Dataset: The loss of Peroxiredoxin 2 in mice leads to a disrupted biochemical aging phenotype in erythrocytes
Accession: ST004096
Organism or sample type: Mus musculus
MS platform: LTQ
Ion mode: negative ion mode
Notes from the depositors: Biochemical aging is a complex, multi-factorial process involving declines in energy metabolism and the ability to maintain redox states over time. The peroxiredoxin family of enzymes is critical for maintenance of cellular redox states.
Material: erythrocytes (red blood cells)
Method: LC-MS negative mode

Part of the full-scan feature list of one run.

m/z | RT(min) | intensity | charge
220.3 | 5.04 | 3.2e3 | -
556.2 | 5.04 | 3.1e3 | -
368.2 | 5.04 | 2.5e3 | -
484.4 | 5.04 | 2.2e3 | -
376.2 | 5.04 | 2.2e3 | -
306.3 | 5.04 | 1.8e3 | -
410.3 | 5.04 | 1.7e3 | -
437.2 | 5.04 | 1.5e3 | -
344.2 | 5.05 | 5.3e3 | -
491.1 | 5.05 | 2.1e3 | -
350.4 | 5.05 | 2.1e3 | -
586.4 | 5.05 | 1.9e3 | -
536.3 | 5.05 | 1.9e3 | -
543.3 | 5.05 | 1.8e3 | -
487.0 | 5.05 | 1.7e3 | -
212.2 | 5.06 | 8.8e3 | -
342.8 | 5.06 | 4.6e3 | -
440.1 | 5.06 | 2.8e3 | -
348.2 | 5.06 | 2.8e3 | -
486.0 | 5.06 | 2.0e3 | -
508.8 | 5.06 | 1.6e3 | -
328.6 | 5.06 | 8.1e3 | -
341.8 | 5.06 | 6.2e3 | -
428.8 | 5.06 | 3.4e3 | -
371.1 | 5.06 | 3.3e3 | -
436.8 | 5.06 | 2.9e3 | -
322.4 | 5.06 | 2.9e3 | -
379.6 | 5.06 | 2.2e3 | -
411.2 | 5.06 | 2.1e3 | -
449.2 | 5.07 | 1.5e4 | 1
420.3 | 5.07 | 2.8e3 | -
794.3 | 5.07 | 2.4e3 | -
464.4 | 5.07 | 2.4e3 | -
860.3 | 5.07 | 1.9e3 | -
548.4 | 5.07 | 1.5e3 | -
360.2 | 5.08 | 3.6e3 | -
511.1 | 5.08 | 3.6e3 | -
354.3 | 5.08 | 3.3e3 | -
871.4 | 5.08 | 2.9e3 | -
544.5 | 5.08 | 2.4e3 | -
